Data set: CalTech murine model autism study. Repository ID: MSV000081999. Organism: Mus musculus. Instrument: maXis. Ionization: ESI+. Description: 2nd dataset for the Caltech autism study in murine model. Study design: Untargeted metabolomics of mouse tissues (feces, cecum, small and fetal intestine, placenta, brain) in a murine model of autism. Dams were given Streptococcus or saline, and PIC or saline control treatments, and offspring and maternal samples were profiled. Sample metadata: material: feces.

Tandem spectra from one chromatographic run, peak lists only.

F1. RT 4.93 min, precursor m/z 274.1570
98.9790 (235), 130.0781 (220), 153.0704 (228), 154.9962 (213), 159.1177 (367), 170.1059 (198), 184.1004 (235), 196.0909 (492), 196.1121 (220), 198.9923 (228), 215.1118 (338), 224.1290 (485), 233.1317 (999), 235.0593 (198), 235.1126 (250), 236.1260 (228), 242.1375 (272), 251.1488 (250), 259.1432 (242), 263.1449 (720), 269.0998 (419), 272.1544 (808)

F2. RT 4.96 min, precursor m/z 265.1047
85.0566 (67), 97.1016 (112), 98.9741 (88), 135.1190 (72), 164.0501 (69), 181.0929 (75), 215.1211 (243), 215.1464 (104), 224.1279 (312), 225.1313 (61), 226.1171 (75), 227.1218 (99), 233.0388 (134), 233.1285 (227), 236.1809 (67), 242.1337 (64), 245.0024 (77), 249.1689 (64), 252.1472 (77), 254.1363 (69), 263.1537 (174), 265.1040 (999)

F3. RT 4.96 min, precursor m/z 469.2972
161.1298 (65), 355.2605 (158), 401.2529 (65), 419.2650 (99), 428.2760 (124), 428.7762 (96), 429.2318 (147), 431.2779 (565), 432.2797 (105), 437.2775 (620), 437.7746 (336), 438.2773 (202), 446.2796 (999), 446.7791 (441), 447.2384 (436), 447.2801 (271), 448.2435 (96), 448.7819 (161), 449.2807 (192), 457.7930 (256), 465.2483 (213), 466.2602 (125)

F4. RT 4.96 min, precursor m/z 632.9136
175.1667 (116), 181.1219 (271), 210.1311 (145), 237.1541 (106), 241.1941 (110), 337.2601 (103), 355.2630 (512), 391.2868 (197), 437.2704 (119), 447.2320 (213), 464.6546 (110), 465.2548 (338), 467.7385 (110), 474.2727 (110), 484.2676 (132), 538.2581 (145), 540.2531 (116), 542.2526 (142), 578.9940 (106), 631.2101 (132), 631.3624 (139), 632.9121 (999)

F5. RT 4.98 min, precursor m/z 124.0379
114.9640 (313), 124.0380 (999)

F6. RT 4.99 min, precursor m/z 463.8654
126.0890 (66), 147.1206 (72), 161.1347 (208), 173.1343 (101), 201.1655 (58), 215.1807 (70), 337.1721 (61), 349.7815 (74), 354.7721 (61), 409.8304 (139), 410.3354 (68), 412.3208 (208), 418.8394 (650), 419.3359 (414), 427.8406 (999), 428.3446 (526), 428.8429 (132), 430.3299 (95), 431.3354 (59), 435.8279 (119), 436.8508 (147), 437.3549 (112)

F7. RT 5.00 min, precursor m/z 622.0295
171.1343 (74), 245.9402 (62), 263.2423 (47), 266.9988 (54), 269.9369 (47), 355.2601 (69), 413.9812 (106), 441.7925 (47), 475.9893 (62), 477.9748 (47), 480.2893 (54), 496.2114 (49), 520.2859 (56), 520.5179 (47), 540.0015 (163), 548.1497 (47), 558.0231 (54), 583.2900 (47), 601.3863 (44), 610.7576 (69), 612.2086 (46), 622.0310 (999)

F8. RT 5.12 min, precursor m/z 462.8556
85.0259 (197), 123.0419 (197), 157.1010 (176), 227.1468 (162), 250.1392 (138), 305.2112 (162), 395.2929 (197), 409.8315 (128), 410.3227 (149), 413.2971 (128), 417.8299 (570), 419.3391 (214), 423.9578 (128), 426.8221 (546), 427.3312 (529), 427.8426 (197), 435.8361 (999), 436.3358 (463), 436.8478 (259), 444.8571 (487), 445.3501 (190), 446.3653 (194)

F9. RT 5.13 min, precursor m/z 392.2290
107.8879 (32), 113.0591 (999), 114.0642 (49), 161.1331 (33), 206.0800 (33), 245.1340 (46), 274.1420 (33), 298.1813 (35), 337.2527 (61), 338.2635 (38), 344.6842 (34), 354.2494 (43), 355.2629 (106), 356.2661 (31), 373.2729 (161), 375.1855 (38), 389.7484 (31), 392.2268 (199)

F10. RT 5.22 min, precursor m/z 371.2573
79.0555 (81), 86.0954 (60), 104.1082 (73), 121.0967 (58), 131.0868 (58), 164.1131 (56), 185.1260 (73), 193.0758 (89), 211.1451 (64), 220.1423 (69), 251.1058 (60), 259.1643 (79), 291.1724 (60), 314.1284 (69), 318.2306 (60), 335.2266 (81), 353.2431 (168), 354.2457 (79), 355.1499 (66), 355.2587 (143), 368.2790 (66), 371.2603 (999)

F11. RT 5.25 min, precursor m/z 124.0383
84.9556 (130), 109.9424 (97), 113.9637 (40), 124.0385 (999)

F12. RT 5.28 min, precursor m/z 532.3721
81.9108 (110), 123.0534 (284), 185.1490 (120), 384.3102 (144), 394.3103 (128), 412.3170 (116), 431.2642 (126), 438.3613 (483), 438.8652 (205), 439.3750 (201), 447.3669 (171), 456.3107 (95), 456.8629 (150), 465.3811 (162), 474.3761 (242), 474.8859 (294), 475.3902 (120), 483.2593 (134), 483.3852 (999), 483.8893 (625), 484.3898 (258), 484.8873 (104)

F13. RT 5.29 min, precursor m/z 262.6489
107.0436 (105), 139.0100 (105), 145.1048 (84), 149.0058 (87), 174.1212 (84), 181.0867 (89), 185.1303 (129), 187.1161 (124), 195.0580 (92), 205.0904 (79), 215.0370 (160), 215.1219 (142), 224.1223 (216), 228.1162 (82), 233.1296 (925), 239.0989 (97), 239.1790 (126), 241.1280 (87), 242.1352 (999), 251.1499 (197), 254.1455 (103), 261.1362 (147)

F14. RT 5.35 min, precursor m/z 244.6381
81.0587 (121), 107.0876 (172), 109.0990 (96), 119.0863 (166), 146.1059 (116), 170.0740 (161), 187.1435 (96), 196.0917 (166), 213.1094 (141), 214.9682 (126), 215.1179 (151), 221.0463 (136), 223.1529 (146), 230.1942 (55), 233.1279 (232), 233.8524 (197), 242.1342 (999), 242.8822 (141)

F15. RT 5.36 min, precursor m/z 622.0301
111.1211 (47), 142.9374 (61), 247.9327 (76), 287.9500 (65), 329.9614 (43), 331.9545 (50), 339.1623 (43), 358.2817 (49), 393.9812 (46), 413.9761 (42), 420.3443 (43), 455.9853 (71), 463.2648 (43), 507.2445 (53), 540.0063 (53), 563.1555 (49), 581.1870 (52), 583.1902 (58), 603.3961 (60), 611.2087 (56), 619.2815 (105), 622.0268 (999)

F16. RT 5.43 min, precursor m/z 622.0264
84.0813 (47), 147.0824 (43), 201.1728 (52), 223.9881 (46), 253.9361 (45), 289.9430 (78), 299.1146 (46), 306.3264 (57), 307.0115 (47), 396.1971 (43), 455.8210 (45), 473.3568 (47), 477.9840 (84), 540.0120 (103), 565.5850 (47), 578.0035 (52), 595.3359 (67), 596.3391 (46), 607.2155 (74), 612.9410 (49), 619.3115 (68), 622.0295 (999)

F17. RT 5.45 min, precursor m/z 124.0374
80.0470 (97), 84.0798 (132), 99.9296 (53), 124.0410 (999)

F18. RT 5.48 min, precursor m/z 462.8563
105.0689 (47), 121.1031 (49), 159.1145 (36), 161.1320 (45), 233.2002 (73), 271.2074 (65), 362.7807 (45), 394.3110 (78), 408.8311 (99), 409.3222 (40), 409.8326 (59), 417.8308 (220), 418.3335 (113), 418.8342 (48), 426.3524 (42), 426.8345 (319), 427.3381 (301), 427.8333 (66), 435.8399 (999), 436.3415 (524), 436.8459 (166), 445.3492 (37)

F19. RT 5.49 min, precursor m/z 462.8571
394.3092 (52), 408.8234 (70), 417.8318 (163), 418.3301 (131), 418.8295 (38), 426.8366 (280), 427.3385 (188), 427.8420 (82), 435.8405 (999), 436.3416 (690), 436.8437 (194)

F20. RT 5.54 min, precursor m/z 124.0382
77.0396 (171), 84.9593 (358), 97.9939 (179), 124.0381 (999)

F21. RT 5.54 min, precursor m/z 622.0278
109.0977 (44), 203.9865 (69), 209.0476 (46), 245.9374 (51), 267.0966 (51), 267.9034 (46), 277.1824 (47), 279.0718 (47), 290.9241 (82), 428.9641 (67), 454.1296 (46), 455.2756 (49), 477.9887 (105), 512.1450 (55), 540.0078 (89), 553.4330 (44), 558.0189 (54), 563.8462 (61), 566.1860 (47), 584.2784 (46), 620.3409 (55), 622.0270 (999)

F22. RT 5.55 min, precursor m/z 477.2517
123.0457 (58), 205.1221 (41), 255.0443 (51), 282.1398 (44), 365.2025 (63), 375.1989 (44), 391.1518 (42), 395.2259 (86), 396.2363 (72), 413.2340 (135), 414.2386 (71), 423.3114 (45), 425.1216 (42), 431.2514 (314), 432.2637 (51), 440.3638 (55), 449.2596 (999), 449.3870 (67), 450.2639 (171), 457.2882 (63), 472.2826 (72), 475.3352 (55)

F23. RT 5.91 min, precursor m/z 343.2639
81.0713 (168), 121.1031 (168), 135.1178 (105), 157.1262 (102), 173.1341 (102), 184.1172 (112), 188.1203 (125), 191.1753 (129), 197.0148 (125), 199.1458 (129), 241.2449 (109), 243.1366 (122), 258.1507 (99), 283.2354 (109), 294.1741 (99), 297.0831 (119), 297.2249 (125), 307.2673 (112), 321.1931 (109), 325.2571 (148), 341.2617 (119), 343.2677 (999)

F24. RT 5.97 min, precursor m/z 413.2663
95.0846 (69), 114.0647 (47), 119.0846 (114), 135.0809 (51), 161.1409 (52), 184.0693 (62), 218.0769 (62), 220.0315 (71), 237.0268 (47), 281.1219 (45), 295.2564 (75), 307.2793 (45), 308.1541 (45), 313.2047 (45), 324.1885 (52), 348.1668 (49), 355.2632 (45), 357.2173 (62), 407.9011 (52), 409.2561 (77), 411.2703 (79), 413.2659 (999)

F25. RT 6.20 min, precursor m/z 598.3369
162.0562 (458), 190.0493 (243), 208.0608 (999), 232.9385 (132), 272.1077 (120), 355.2669 (352), 356.2530 (97), 382.1266 (94), 463.2601 (137), 473.1490 (92), 499.2863 (155), 525.2487 (115), 528.7213 (109), 529.2684 (189), 529.3162 (117), 571.2421 (160), 572.2245 (160), 575.2776 (97), 575.3323 (146), 577.3478 (243), 580.3250 (109), 595.3462 (172)

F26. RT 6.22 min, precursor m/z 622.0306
97.0680 (56), 125.9928 (52), 142.9401 (54), 190.9799 (56), 204.9623 (57), 230.0424 (96), 327.0481 (57), 328.8888 (52), 331.9534 (88), 391.2417 (52), 393.9644 (69), 413.2639 (56), 413.9750 (60), 476.0010 (82), 539.9924 (64), 544.2753 (52), 555.6097 (52), 577.3050 (67), 602.3439 (56), 618.1237 (54), 620.3214 (142), 622.0278 (999)

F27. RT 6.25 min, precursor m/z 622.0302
170.0779 (36), 230.0396 (178), 245.9380 (74), 267.9453 (42), 318.0630 (42), 331.9567 (44), 337.1679 (45), 350.6957 (46), 391.9731 (54), 455.9912 (49), 477.9974 (41), 493.3293 (57), 537.6790 (38), 540.0101 (36), 559.2943 (38), 565.2862 (36), 571.4786 (46), 578.5497 (39), 618.8496 (43), 620.3116 (253), 620.3859 (42), 622.0282 (999)

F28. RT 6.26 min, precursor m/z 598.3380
95.0864 (46), 140.0717 (64), 159.1161 (65), 162.0567 (691), 163.0631 (50), 190.0484 (180), 208.0158 (72), 208.0597 (999), 209.0571 (62), 301.2146 (44), 355.2601 (344), 387.8409 (47), 463.2792 (61), 562.3146 (51), 565.3405 (51), 575.3212 (133), 576.3199 (66), 577.2502 (52), 578.3131 (51), 580.3274 (98), 581.3357 (48), 593.3207 (69)

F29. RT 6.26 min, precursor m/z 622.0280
145.1012 (41), 176.1535 (51), 177.1291 (39), 212.9184 (70), 230.0389 (111), 246.9320 (46), 317.0258 (49), 317.0566 (41), 338.9314 (46), 402.1866 (50), 409.3419 (47), 414.9709 (51), 425.7970 (41), 475.2190 (42), 475.9938 (60), 503.2086 (43), 542.2638 (54), 543.7509 (62), 579.2336 (41), 620.3167 (275), 620.4608 (57), 622.0275 (999)

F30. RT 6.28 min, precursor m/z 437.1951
119.0803 (88), 123.0422 (85), 123.1145 (88), 138.1024 (91), 145.0702 (103), 157.1030 (94), 171.1226 (115), 186.0417 (91), 187.1370 (94), 189.1337 (118), 189.1649 (131), 227.1202 (121), 228.0403 (100), 257.1790 (121), 382.2956 (97), 389.7922 (103), 390.3124 (143), 407.8097 (100), 413.0063 (88), 425.3485 (128), 435.3096 (94), 437.1972 (999)

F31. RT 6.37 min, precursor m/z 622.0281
81.0750 (75), 232.0246 (69), 247.9308 (71), 255.1026 (77), 287.1288 (79), 289.9402 (97), 297.2620 (77), 322.1966 (65), 325.6558 (75), 393.9645 (103), 398.2186 (65), 415.9714 (150), 416.4860 (65), 475.9929 (124), 477.9956 (91), 486.1126 (73), 561.2773 (69), 580.2750 (71), 601.3301 (89), 619.2620 (67), 620.2988 (99), 622.0233 (999)

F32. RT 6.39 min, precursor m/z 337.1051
107.0865 (84), 135.0968 (129), 149.0147 (72), 153.0544 (72), 160.0733 (91), 175.0728 (125), 178.9674 (91), 205.0476 (156), 207.0449 (103), 219.0166 (99), 224.1152 (114), 238.1799 (91), 251.1272 (80), 277.0272 (76), 298.1766 (205), 299.1212 (110), 303.0858 (106), 319.2549 (137), 321.2603 (129), 335.1076 (129), 335.2186 (517), 337.1046 (999)

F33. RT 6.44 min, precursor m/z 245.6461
95.0924 (127), 97.0955 (106), 143.0541 (110), 144.0625 (89), 149.1337 (137), 170.0781 (103), 171.0881 (92), 172.0934 (106), 195.0424 (92), 206.0985 (89), 211.0630 (103), 216.1435 (110), 224.1213 (120), 225.1313 (592), 225.2759 (96), 226.0900 (127), 226.1405 (103), 233.0842 (89), 233.1306 (116), 234.1376 (999), 235.1352 (92), 236.1315 (157)

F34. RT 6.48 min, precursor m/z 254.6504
81.0712 (128), 109.0983 (144), 137.0939 (122), 149.1310 (207), 156.0994 (138), 178.0992 (170), 185.1076 (170), 194.1033 (138), 197.1012 (186), 204.1077 (138), 207.1197 (138), 211.0694 (175), 216.1281 (207), 217.0376 (159), 225.1319 (999), 234.1387 (834), 237.1514 (175), 240.1021 (154), 242.1360 (138), 245.1470 (144), 245.8592 (154), 245.9862 (149)

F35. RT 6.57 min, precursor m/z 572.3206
122.0619 (76), 140.0701 (153), 142.0283 (70), 155.9342 (60), 157.1564 (51), 158.0819 (107), 176.0916 (131), 251.0746 (47), 276.0659 (76), 299.2567 (615), 300.2542 (56), 376.2899 (48), 463.0344 (59), 505.9368 (59), 518.2387 (95), 518.2892 (292), 519.2940 (231), 530.0680 (48), 551.1125 (48), 569.2770 (91), 570.2826 (85), 572.3209 (999)

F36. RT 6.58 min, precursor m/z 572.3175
88.0430 (104), 99.0807 (85), 112.0473 (88), 136.9246 (101), 140.0665 (133), 141.0540 (85), 158.0817 (173), 176.0933 (260), 294.0887 (130), 299.2558 (999), 305.0931 (120), 339.2683 (88), 447.1848 (88), 478.2231 (106), 497.8727 (96), 500.2831 (141), 518.2820 (518), 519.3023 (157), 536.3088 (215), 554.3324 (205), 570.2853 (109), 572.3198 (656)

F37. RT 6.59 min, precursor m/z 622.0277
117.0691 (64), 136.9278 (66), 138.0520 (64), 140.0708 (73), 199.1531 (62), 211.1539 (102), 221.1169 (86), 229.9177 (62), 245.9333 (113), 248.9153 (122), 263.0427 (66), 285.0913 (84), 309.9522 (117), 399.7217 (62), 428.0472 (73), 443.3606 (64), 539.9954 (104), 554.1345 (75), 567.2634 (73), 581.0061 (71), 620.1317 (111), 622.0300 (999)

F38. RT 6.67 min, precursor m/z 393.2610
105.0671 (52), 107.0439 (43), 111.1164 (51), 133.0654 (42), 177.0083 (45), 191.0579 (34), 208.0114 (36), 271.2052 (37), 300.9359 (45), 309.0889 (43), 319.1300 (55), 327.2850 (34), 328.2230 (46), 331.8685 (36), 336.8815 (37), 355.9962 (34), 357.1841 (52), 374.2008 (34), 378.1094 (37), 391.1050 (51), 391.2458 (233), 393.2621 (999)

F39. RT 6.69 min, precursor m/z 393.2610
135.0821 (93), 145.1057 (93), 149.0258 (67), 159.1157 (67), 169.0979 (84), 175.1377 (93), 208.9923 (105), 210.9630 (70), 240.0391 (75), 243.0546 (90), 272.9782 (84), 309.1444 (67), 349.1511 (67), 356.1079 (93), 366.1654 (78), 370.1525 (116), 383.0541 (81), 387.0496 (81), 391.1791 (84), 391.2380 (125), 391.3220 (119), 393.2570 (999)

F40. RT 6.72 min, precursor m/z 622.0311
159.1187 (72), 188.0033 (58), 287.9487 (105), 289.9478 (64), 297.2386 (83), 331.9552 (56), 393.9817 (56), 413.9782 (73), 445.1228 (56), 474.1485 (64), 475.9924 (125), 533.3297 (75), 534.3112 (78), 540.0030 (149), 541.1063 (64), 556.3668 (56), 561.3187 (70), 578.2798 (58), 590.9163 (56), 619.2931 (66), 619.4316 (64), 622.0276 (999)

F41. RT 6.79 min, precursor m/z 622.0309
142.9333 (48), 155.0101 (50), 168.8577 (47), 184.9755 (51), 185.9523 (79), 249.0342 (45), 331.9473 (57), 337.2521 (50), 380.8698 (47), 384.7243 (47), 401.0556 (47), 411.2109 (53), 440.2754 (47), 455.0457 (58), 506.7800 (48), 539.2587 (54), 540.0025 (148), 557.3547 (53), 596.2977 (47), 619.2775 (72), 619.3498 (48), 622.0293 (999)

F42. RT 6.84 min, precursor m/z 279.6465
105.1112 (452), 124.9988 (999), 130.9963 (369), 147.1146 (301), 148.0461 (246), 149.0211 (369), 161.0208 (328), 161.1237 (301), 161.9197 (411), 180.9545 (274), 184.0728 (999), 206.9983 (397), 221.1511 (274), 233.0702 (438), 240.0725 (301), 240.1043 (274), 241.0996 (274), 241.1138 (383), 246.9846 (369), 254.9722 (342), 267.1189 (383), 270.1523 (328)

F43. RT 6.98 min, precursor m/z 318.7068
95.0819 (108), 145.1051 (114), 161.1343 (124), 189.1683 (84), 198.1045 (80), 216.1502 (98), 239.1599 (101), 248.1642 (100), 257.1664 (159), 266.1758 (162), 275.1811 (91), 295.1837 (75), 298.1634 (80), 298.1981 (68), 305.6966 (89), 306.1691 (84), 307.1973 (999), 307.6988 (445), 308.2093 (77), 316.2128 (108), 316.7051 (140), 318.7026 (140)

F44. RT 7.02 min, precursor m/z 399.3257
81.0574 (159), 81.0661 (234), 85.0313 (354), 95.0875 (128), 120.0892 (137), 137.0579 (141), 147.0952 (150), 147.1201 (212), 175.1451 (186), 177.1732 (252), 215.1754 (199), 226.1779 (133), 255.2075 (137), 265.1898 (141), 334.0403 (137), 352.6834 (159), 357.1699 (146), 377.0194 (270), 380.3141 (164), 381.3177 (177), 397.7260 (164), 399.3293 (999)

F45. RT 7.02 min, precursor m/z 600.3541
123.0586 (80), 127.0375 (87), 129.0526 (63), 203.1829 (72), 282.2753 (59), 337.2571 (59), 403.8206 (61), 492.2368 (67), 513.3387 (63), 537.5699 (78), 540.7415 (81), 554.9990 (67), 559.3312 (141), 560.3504 (61), 577.3422 (999), 578.3441 (239), 579.3634 (72), 595.3549 (562), 596.3582 (154), 597.3526 (102), 597.4427 (68), 600.3577 (78)

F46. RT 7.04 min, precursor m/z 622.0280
81.0688 (83), 166.9781 (69), 188.0902 (112), 247.9619 (77), 273.0108 (69), 290.9287 (97), 309.9609 (79), 313.2832 (71), 353.9576 (65), 354.3609 (59), 393.9401 (73), 423.3719 (63), 451.3077 (97), 477.9900 (69), 533.3087 (69), 539.9915 (175), 577.3413 (61), 595.3511 (150), 606.3606 (61), 619.3718 (122), 620.3859 (102), 622.0307 (999)

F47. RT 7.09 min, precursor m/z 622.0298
148.0034 (55), 156.1034 (51), 161.1199 (75), 234.9783 (53), 267.9335 (72), 287.9443 (60), 364.1407 (50), 450.7553 (69), 475.9965 (69), 477.9931 (55), 505.3042 (62), 514.1276 (53), 541.1929 (55), 542.9110 (60), 546.1356 (58), 554.9150 (55), 614.1207 (53), 618.3854 (122), 619.2976 (58), 619.3578 (57), 620.4240 (62), 622.0288 (999)

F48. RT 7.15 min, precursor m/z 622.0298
104.1059 (83), 125.0159 (60), 201.1032 (62), 243.2358 (68), 250.9427 (64), 251.1286 (70), 253.1567 (68), 271.9193 (62), 280.1664 (70), 285.9647 (68), 291.9261 (62), 308.8807 (68), 393.9757 (75), 411.3186 (73), 469.4753 (77), 515.2114 (66), 528.1255 (79), 533.1449 (70), 540.0115 (139), 550.3459 (77), 590.9832 (73), 622.0260 (999)

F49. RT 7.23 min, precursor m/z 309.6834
81.0711 (153), 86.0927 (163), 109.1006 (232), 112.9954 (198), 119.0844 (153), 133.1029 (158), 137.0063 (158), 191.0652 (311), 211.0644 (158), 213.0145 (188), 214.1130 (153), 235.1489 (163), 242.1391 (148), 243.1125 (153), 248.1461 (198), 257.1452 (583), 258.1476 (148), 266.1537 (999), 269.1578 (272), 276.8499 (193), 278.1656 (569), 298.1498 (168)

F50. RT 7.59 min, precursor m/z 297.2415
79.0578 (532), 81.0695 (741), 85.0665 (403), 97.1026 (451), 125.1357 (387), 127.1541 (306), 135.1146 (774), 137.0989 (403), 189.1655 (370), 198.0115 (580), 199.1557 (338), 208.9710 (516), 212.0471 (435), 237.1079 (516), 256.2254 (532), 277.2190 (564), 278.2186 (983), 279.1611 (483), 287.1605 (548), 295.2207 (516), 295.3145 (387), 297.2374 (999)

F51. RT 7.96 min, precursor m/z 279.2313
81.0695 (191), 95.0858 (97), 99.0802 (173), 105.0690 (123), 109.1028 (83), 115.0096 (94), 120.0911 (105), 121.1021 (105), 137.1373 (108), 147.1169 (159), 158.0811 (173), 165.1134 (90), 165.1650 (108), 173.1319 (105), 203.0184 (83), 205.0947 (119), 213.9161 (83), 214.8659 (90), 223.1613 (90), 245.0978 (123), 246.1570 (126), 279.2352 (999)

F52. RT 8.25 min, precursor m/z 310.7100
93.0700 (48), 107.0865 (80), 133.0995 (75), 135.1160 (49), 147.1134 (55), 157.0321 (47), 187.1502 (60), 231.1576 (119), 240.1635 (369), 249.1647 (166), 257.1549 (43), 258.1702 (50), 265.9923 (49), 278.1652 (73), 287.6905 (77), 292.2679 (81), 296.6932 (45), 299.2011 (999), 299.7024 (547), 300.2039 (100), 308.2053 (353), 308.7053 (136)

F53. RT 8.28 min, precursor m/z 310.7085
97.9909 (54), 119.0880 (62), 121.0988 (50), 149.1313 (47), 187.1515 (40), 189.1665 (57), 231.1592 (185), 240.1652 (531), 249.1676 (192), 258.1760 (52), 287.6880 (69), 288.1953 (55), 290.1958 (42), 292.2599 (97), 296.6976 (92), 297.1953 (45), 299.2018 (999), 299.7024 (411), 300.2006 (55), 301.7007 (45), 308.2036 (271), 308.7072 (123)

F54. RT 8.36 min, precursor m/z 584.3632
123.0526 (87), 135.1159 (104), 140.0666 (170), 146.0283 (82), 175.0897 (80), 202.1736 (130), 221.1517 (78), 270.3138 (99), 367.1395 (75), 407.0983 (78), 463.2505 (80), 525.3354 (120), 535.2467 (78), 535.7380 (75), 549.6033 (97), 554.4196 (78), 561.3458 (999), 562.3519 (375), 579.3545 (615), 580.3588 (198), 581.3614 (78), 582.2473 (85)

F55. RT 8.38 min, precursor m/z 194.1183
100.9920 (95), 135.0517 (138), 135.9240 (87), 137.1319 (104), 156.9797 (48), 167.0700 (82), 168.9778 (82), 174.0939 (156), 177.0298 (82), 194.1206 (999)

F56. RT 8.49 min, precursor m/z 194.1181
135.0454 (338), 167.0228 (71), 176.9536 (44), 178.0201 (67), 190.9842 (74), 194.1192 (999)

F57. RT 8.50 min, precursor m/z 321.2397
81.0710 (76), 109.1005 (70), 118.9639 (92), 120.0938 (73), 123.0773 (86), 139.9823 (67), 162.9944 (98), 185.1407 (73), 208.1645 (111), 219.1696 (105), 225.1379 (117), 228.0417 (105), 249.1509 (117), 254.9343 (76), 259.1499 (89), 259.1653 (133), 286.0840 (184), 290.0194 (70), 301.9017 (73), 307.7037 (79), 319.2245 (254), 321.2412 (999)

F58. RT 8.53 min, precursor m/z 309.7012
123.1165 (53), 133.1028 (68), 210.1214 (56), 230.1502 (183), 233.1570 (47), 239.1545 (234), 240.1510 (56), 248.1637 (126), 252.2709 (50), 257.0320 (48), 257.1639 (59), 266.1715 (125), 267.1790 (48), 285.0164 (52), 287.1925 (48), 295.6909 (57), 296.1928 (78), 298.1942 (999), 298.6927 (175), 299.1987 (78), 307.1976 (263), 307.6936 (108)

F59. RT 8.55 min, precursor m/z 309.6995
97.9901 (86), 135.1182 (53), 161.1297 (61), 230.1547 (59), 239.1551 (272), 240.1609 (57), 248.1593 (391), 251.1722 (102), 266.1754 (68), 286.6871 (134), 293.8078 (52), 295.6940 (99), 296.1963 (68), 297.1925 (53), 298.1932 (999), 298.6961 (569), 299.1974 (185), 299.7008 (125), 307.1981 (529), 307.7016 (281), 308.1991 (128), 309.6949 (112)

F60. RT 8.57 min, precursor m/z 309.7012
80.0487 (47), 97.9907 (36), 139.1113 (43), 230.1496 (64), 239.1527 (138), 248.1647 (236), 251.0973 (47), 266.1791 (76), 269.2916 (46), 278.6924 (45), 286.6874 (42), 288.9027 (38), 289.2008 (54), 295.7009 (88), 296.1909 (77), 298.1913 (999), 298.6929 (311), 299.1584 (42), 299.1996 (102), 300.1867 (37), 307.2015 (251), 307.7027 (82)

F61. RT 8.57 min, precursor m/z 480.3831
119.0835 (47), 123.1191 (65), 135.1181 (104), 139.1154 (40), 145.0970 (45), 149.1324 (44), 173.1320 (48), 187.1472 (52), 201.1677 (73), 203.1764 (65), 219.1726 (75), 227.1782 (71), 245.1899 (187), 271.2068 (60), 285.2205 (51), 381.3147 (43), 409.3500 (59), 410.3506 (40), 421.3456 (153), 439.3580 (999), 440.3628 (250), 441.3667 (51)

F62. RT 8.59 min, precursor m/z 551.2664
122.9799 (47), 168.0764 (52), 237.9478 (53), 247.0338 (48), 252.1229 (59), 324.1193 (45), 340.3077 (47), 374.1069 (47), 393.1989 (51), 424.9557 (48), 495.2928 (51), 505.3192 (47), 507.1969 (47), 508.2488 (57), 523.2628 (89), 526.5219 (52), 527.9979 (63), 533.7714 (72), 536.9982 (76), 548.2951 (61), 549.3605 (59), 551.2653 (999)

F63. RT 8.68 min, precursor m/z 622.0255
85.1017 (61), 137.0638 (85), 165.0893 (80), 175.1325 (63), 185.9468 (59), 212.0403 (55), 259.1957 (66), 271.1621 (63), 287.9407 (87), 341.1902 (63), 349.1774 (57), 355.2574 (61), 392.3446 (64), 393.9869 (85), 461.2534 (64), 558.0276 (100), 559.3487 (64), 600.0516 (100), 619.3872 (186), 619.4449 (150), 620.3704 (72), 622.0286 (999)
